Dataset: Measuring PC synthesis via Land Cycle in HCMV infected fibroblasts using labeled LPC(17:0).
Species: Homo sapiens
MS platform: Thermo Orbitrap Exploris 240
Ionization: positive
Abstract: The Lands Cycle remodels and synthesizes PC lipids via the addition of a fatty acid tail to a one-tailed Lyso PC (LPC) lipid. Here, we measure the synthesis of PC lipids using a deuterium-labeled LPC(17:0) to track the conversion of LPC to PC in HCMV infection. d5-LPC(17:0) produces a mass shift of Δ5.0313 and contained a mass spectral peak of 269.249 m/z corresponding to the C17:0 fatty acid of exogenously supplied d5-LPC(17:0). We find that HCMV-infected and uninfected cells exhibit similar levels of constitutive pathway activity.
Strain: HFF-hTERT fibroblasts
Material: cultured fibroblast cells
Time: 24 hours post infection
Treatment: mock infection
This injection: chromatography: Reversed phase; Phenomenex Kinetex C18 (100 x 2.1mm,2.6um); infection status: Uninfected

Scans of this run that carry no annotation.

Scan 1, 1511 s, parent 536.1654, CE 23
strong (>30%): 80.9984 281.0516 293.8284 299.0612 404.9886 415.0354 503.1056

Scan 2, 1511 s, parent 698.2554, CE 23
strong (>30%): 109.8510 207.7920 221.0838 239.0948 295.1024 299.0625 322.9286 323.3065 342.9630 369.1214 380.6632 494.5264 589.9368 680.7515

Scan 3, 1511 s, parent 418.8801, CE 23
strong (>30%): 64.0457 151.0839 235.2264 335.1058 350.8922

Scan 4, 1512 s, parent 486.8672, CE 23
strong (>30%): 58.8544 60.8176 65.6795 88.3751 94.8177 95.0776 105.7558 110.1788 126.5857 162.2310 183.4983 282.5081 317.2867

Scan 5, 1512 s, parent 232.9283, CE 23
strong (>30%): 92.8979 104.0315 154.8891 198.0210

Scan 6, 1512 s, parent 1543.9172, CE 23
strong (>30%): 155.2278 174.3310 182.8179 203.6295 476.3815 556.8266 559.8864 659.3978 1492.5991

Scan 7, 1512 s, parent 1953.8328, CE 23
strong (>30%): 254.9433 651.6916 674.4777 674.6844 1502.4437 1730.9740

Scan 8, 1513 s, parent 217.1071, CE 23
strong (>30%): 155.0704 217.1069
medium (5-30%): 162.1927 192.1983

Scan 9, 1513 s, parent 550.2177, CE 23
strong (>30%): 137.1603 217.8135 224.7501 228.9319 231.0897 237.9426 263.9257 307.6920 459.7660

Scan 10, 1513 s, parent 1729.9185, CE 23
strong (>30%): 240.0313 345.1309 607.3189 1019.0139

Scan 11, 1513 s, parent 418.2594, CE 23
strong (>30%): 68.0071 86.0145 93.9123 103.9587 118.9809 141.8808 190.8828 233.9324 264.1463

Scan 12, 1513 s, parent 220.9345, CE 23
strong (>30%): 90.9767
medium (5-30%): 50.0134 115.1414 162.1149 212.7822

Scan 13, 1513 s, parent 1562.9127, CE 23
strong (>30%): 183.2149 198.8733 225.8872 228.9338 237.5374 246.4002 250.0894 388.8036 470.0246 544.4700

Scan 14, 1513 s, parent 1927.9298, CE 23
strong (>30%): 161.2155 173.6200 184.3503 223.5751 251.1560 332.8013 444.6632 609.8126 883.0921

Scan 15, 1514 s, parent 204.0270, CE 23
strong (>30%): 204.0268
medium (5-30%): 52.8927 69.9741 118.1138

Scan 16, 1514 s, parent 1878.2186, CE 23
strong (>30%): 185.4245 195.6322 206.6094 210.7730 234.8069 276.4772 338.3291 419.9414 899.0443 1193.9015 1698.9528

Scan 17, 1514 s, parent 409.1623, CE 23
strong (>30%): 104.0365 177.8399 333.7701 333.7947 398.8071 409.1616
medium (5-30%): 275.1515 275.3412 319.7270

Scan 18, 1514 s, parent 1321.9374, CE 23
strong (>30%): 512.4885 628.7040 640.1997 858.3074

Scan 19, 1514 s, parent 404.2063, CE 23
strong (>30%): 66.9211 108.0071 121.9518 132.9207

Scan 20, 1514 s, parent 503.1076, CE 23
strong (>30%): 281.0514 299.0620 415.0348
medium (5-30%): 95.0125 187.1461 187.9019 288.2645 359.0277 471.1967

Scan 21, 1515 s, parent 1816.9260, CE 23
strong (>30%): 156.3962 161.7386 209.4142 299.7052 970.6832 1557.2141

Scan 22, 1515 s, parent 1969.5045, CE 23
strong (>30%): 170.9900 175.3441 254.9779 497.3126 702.8367 873.8895 1261.6553

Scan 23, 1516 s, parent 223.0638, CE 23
strong (>30%): 223.0637
medium (5-30%): 52.0519 54.0602 63.0843 104.0042 130.8720 133.0046

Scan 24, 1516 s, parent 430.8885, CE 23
strong (>30%): 57.0559 74.9262 116.1315 233.1980 332.7756 360.0284 361.0261 403.1342

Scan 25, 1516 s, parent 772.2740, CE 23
strong (>30%): 133.0856 290.1627 290.2773 344.0175 591.5693

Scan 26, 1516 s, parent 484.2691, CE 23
strong (>30%): 59.9223 72.8985 91.0091 104.9652 202.0657 215.9857 233.8712 306.3246 484.2757

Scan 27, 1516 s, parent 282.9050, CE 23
strong (>30%): 60.2854 85.1787 89.4664 97.6779 101.0538 135.3568

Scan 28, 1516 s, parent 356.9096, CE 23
strong (>30%): 62.9253 73.0467 80.8930 108.0349 270.9761 284.3392 285.0081 287.0085

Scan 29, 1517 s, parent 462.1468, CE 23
strong (>30%): 87.0320 287.9057 296.3556 423.4972

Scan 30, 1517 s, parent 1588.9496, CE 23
strong (>30%): 202.0888 245.5122 408.3513 482.1138 666.4657 672.7399

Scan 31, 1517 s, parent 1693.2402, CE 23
strong (>30%): 152.9320 174.0412 202.9440 257.7824 264.8210 286.5339 716.8281 1157.0880 1562.1437

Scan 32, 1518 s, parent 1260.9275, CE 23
strong (>30%): 138.8953 189.8029 191.9896 267.9078 384.2350 391.1027 545.4182 695.7808

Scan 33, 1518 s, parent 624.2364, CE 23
strong (>30%): 90.0414 126.8733 239.0948 374.3855 389.2238 454.3167 553.7719 560.0919 598.8803

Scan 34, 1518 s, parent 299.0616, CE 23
strong (>30%): 133.9395 199.7695 220.0105 299.0616

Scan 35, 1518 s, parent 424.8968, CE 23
strong (>30%): 221.2565 325.8839 338.2273

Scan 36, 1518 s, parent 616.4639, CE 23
strong (>30%): 70.8860 155.8378 464.7051 513.9971

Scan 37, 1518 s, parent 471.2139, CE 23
strong (>30%): 471.2130
medium (5-30%): 71.0546 290.2318 456.8673

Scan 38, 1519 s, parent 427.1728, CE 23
strong (>30%): 427.1715
medium (5-30%): 116.0099 117.8862 158.1154 193.8841 267.2092 376.6681

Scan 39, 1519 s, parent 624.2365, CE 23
strong (>30%): 176.1106 317.3328 428.7950 496.3634 591.1379

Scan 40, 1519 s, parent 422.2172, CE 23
strong (>30%): 56.0978 68.2684 72.4209 141.4253 354.3068

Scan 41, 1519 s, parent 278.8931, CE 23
strong (>30%): 57.8913 110.8892 152.8994

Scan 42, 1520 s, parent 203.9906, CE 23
strong (>30%): 203.9905
medium (5-30%): 62.0526 153.1812

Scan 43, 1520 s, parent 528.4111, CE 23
strong (>30%): 133.9487 134.8344 188.9899 267.7848 434.1471

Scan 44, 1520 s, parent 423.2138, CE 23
strong (>30%): 423.2138
medium (5-30%): 59.8980 124.0642 128.9337 221.0879 350.9315 385.1117 409.9947 418.1550

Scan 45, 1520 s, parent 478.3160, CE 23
strong (>30%): 90.9294 131.9754 281.9960 402.2478 403.4944 414.3805

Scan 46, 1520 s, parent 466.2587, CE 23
strong (>30%): 58.3483 69.6360 77.8557 79.1950 81.9094 103.6449 103.7621 131.5668 135.4257 159.4909 179.7111 209.0668 248.4223 293.2413

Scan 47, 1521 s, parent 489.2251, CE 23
strong (>30%): 489.2258
medium (5-30%): 88.0230 88.9776 162.1628 165.7930 182.0805 219.0956 237.8177 326.1525 332.2511 393.1871 418.9940

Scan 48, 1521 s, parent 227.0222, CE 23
strong (>30%): 51.7055 64.7587 71.3853 72.6533 80.4562 83.5043 105.8224 114.3520 137.7592 146.9337 171.8372 181.5862 220.9910

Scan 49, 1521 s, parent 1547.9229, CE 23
strong (>30%): 216.3040 235.8896 274.3880 543.5044 552.3642 1076.0669

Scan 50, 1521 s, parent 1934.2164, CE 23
strong (>30%): 192.6727 198.4415 408.8186 1095.8905 1226.3076 1461.0590 1714.6079

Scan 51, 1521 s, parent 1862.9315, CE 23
strong (>30%): 161.3972 223.9172 242.2275 255.6063 266.9922 267.4194 279.0878 745.4319 812.9427 1306.9332 1661.1355

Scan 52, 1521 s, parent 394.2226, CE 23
strong (>30%): 69.8794 119.9260 179.9899 227.2327 368.7639

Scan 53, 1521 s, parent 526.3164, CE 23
strong (>30%): 88.9781 94.9448 104.9796 152.9449 169.2157 197.1491 224.0946 313.9908 380.8765

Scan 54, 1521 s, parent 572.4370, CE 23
strong (>30%): 161.9162 166.9761 181.7915 504.7218 531.3585

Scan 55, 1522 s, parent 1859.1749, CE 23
strong (>30%): 205.5316 329.8124 339.8542 495.3158 834.6650 1109.0834 1229.3771 1827.4202

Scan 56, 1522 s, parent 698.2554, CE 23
strong (>30%): 137.1121 173.1803 295.1030 296.8839 369.1216 402.7821 518.3347 596.2405

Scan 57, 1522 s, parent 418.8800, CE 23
strong (>30%): 50.5926 78.5952 103.6762 108.5371 129.2706 149.7679 156.5116 228.9364

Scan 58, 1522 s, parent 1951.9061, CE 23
strong (>30%): 150.6904 179.3461 242.5022 248.3834 422.9994 518.6172 596.0156 663.4730 716.9164 780.0617

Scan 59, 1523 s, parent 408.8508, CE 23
strong (>30%): 57.1553 63.7283 87.4983 226.0676 277.5550 318.7952

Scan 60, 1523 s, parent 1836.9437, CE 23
strong (>30%): 150.7645 176.7475 210.5143 327.8784 353.5291 438.7837 449.0129 555.4340 576.6444 695.3002 920.5310 1124.2336

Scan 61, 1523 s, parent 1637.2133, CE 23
strong (>30%): 276.6215 413.5514 483.2369 496.9508 695.9651 887.8555

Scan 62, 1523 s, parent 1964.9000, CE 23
strong (>30%): 167.2961 183.3955 189.7371 199.7466 209.4942 242.0772 440.4800 643.3093 1016.4665 1043.5573 1247.7556 1307.4435 1537.4967 1715.1166

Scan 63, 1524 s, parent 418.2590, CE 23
strong (>30%): 52.0273 57.0416 73.0012 82.1158 149.0392 197.2053 287.3297 315.0084 315.1932 350.8948 362.7461 370.4108

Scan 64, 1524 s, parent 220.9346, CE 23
strong (>30%): 90.9767
medium (5-30%): 147.1821 150.8599

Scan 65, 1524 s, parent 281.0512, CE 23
strong (>30%): 105.9338 145.9590 201.1647 281.0506

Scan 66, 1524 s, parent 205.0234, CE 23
strong (>30%): 205.0231
medium (5-30%): 88.9781 174.9435 181.8437

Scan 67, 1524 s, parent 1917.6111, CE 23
strong (>30%): 154.6727 205.5412 208.7442 285.3452 363.0994 365.4992 391.1808 816.1943 1062.5081 1808.9633

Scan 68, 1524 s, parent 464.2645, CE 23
strong (>30%): 57.9590 59.0848 59.9741 90.9721 201.8581 454.7288

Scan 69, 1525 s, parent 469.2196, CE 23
strong (>30%): 55.3079 61.8430 151.5095 231.9740 469.2204
medium (5-30%): 54.3231 57.1190 60.1715 63.5710 99.4582 138.6214 204.5167

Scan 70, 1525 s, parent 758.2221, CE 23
strong (>30%): 281.0509 299.0617 355.0703 359.0279 415.0363 429.0885 503.1081
medium (5-30%): 149.0449 167.0556 221.0848 225.0429 239.0953 295.1045 758.2249

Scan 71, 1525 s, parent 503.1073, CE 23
strong (>30%): 149.0449 202.0655 299.0615 415.0367
medium (5-30%): 68.0528 69.0382 82.0952 145.9807 281.0493 447.2500

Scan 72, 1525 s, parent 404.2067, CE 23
strong (>30%): 66.0236 88.9782 118.9535 270.7208 315.9009 354.9407 397.2218

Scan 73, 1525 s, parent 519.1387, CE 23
strong (>30%): 147.1844 155.9019 282.1319 299.0624

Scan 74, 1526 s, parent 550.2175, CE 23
strong (>30%): 69.9161 88.9781 256.2390 302.2593 354.9441 509.2597

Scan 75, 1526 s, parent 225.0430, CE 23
strong (>30%): 225.0429
medium (5-30%): 76.9185 76.9299 178.1184

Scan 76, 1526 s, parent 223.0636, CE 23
strong (>30%): 223.0638
medium (5-30%): 126.1673 133.0373 199.9880

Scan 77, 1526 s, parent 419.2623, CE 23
strong (>30%): 130.0534 180.7939 196.2136 270.1601

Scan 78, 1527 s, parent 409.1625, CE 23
strong (>30%): 318.7926 409.1627
medium (5-30%): 87.9743 102.9609 104.0981 216.1010 257.9983 265.2846

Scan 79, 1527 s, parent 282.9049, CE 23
strong (>30%): 77.0037 96.0339 117.9465 202.9352

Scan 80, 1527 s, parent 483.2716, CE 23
strong (>30%): 71.0183 75.9556 92.0253 119.0841 147.0424 307.3823 453.4155

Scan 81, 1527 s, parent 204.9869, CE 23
strong (>30%): 204.9873
medium (5-30%): 88.9584 88.9781 138.1312 155.1236 171.0501

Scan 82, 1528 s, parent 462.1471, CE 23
strong (>30%): 76.9844 77.9710 202.0657 281.7532

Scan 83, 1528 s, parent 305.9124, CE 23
strong (>30%): 51.4170 56.3777 64.5246 86.3922 126.8331 129.7352 142.3430 195.1939 292.9488

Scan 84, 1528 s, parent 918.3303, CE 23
strong (>30%): 107.9670 187.9138 229.2144 419.9477 577.2090

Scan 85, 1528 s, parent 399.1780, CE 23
strong (>30%): 399.1776
weak (<5%): 62.0233 95.1072 133.8539 134.9472 351.8288

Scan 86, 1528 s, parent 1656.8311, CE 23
strong (>30%): 362.6533 979.8719 1236.7841 1325.8228

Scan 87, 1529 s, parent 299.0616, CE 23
strong (>30%): 54.9100 77.9539 85.9215 93.0540 111.1053 128.8962 281.0492 299.0618

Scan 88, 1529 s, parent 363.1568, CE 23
strong (>30%): 363.1564
medium (5-30%): 62.0242 85.1047 88.9782 161.9980 198.9460 308.3825 341.1749

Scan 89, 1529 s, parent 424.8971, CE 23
strong (>30%): 133.9299 273.0959 283.9448 308.0744 374.1933

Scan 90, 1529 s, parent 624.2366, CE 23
strong (>30%): 88.9780 109.1043 112.9663 115.9276 132.1718 212.2376 239.0935 295.1034 303.1325 333.9189 385.7119

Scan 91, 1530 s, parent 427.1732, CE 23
strong (>30%): 311.3934 427.1729
medium (5-30%): 66.1959 66.4028 68.2184 74.1325 79.9420 96.9744 110.6293 111.2044 135.7896 138.5909 288.4008 342.4721
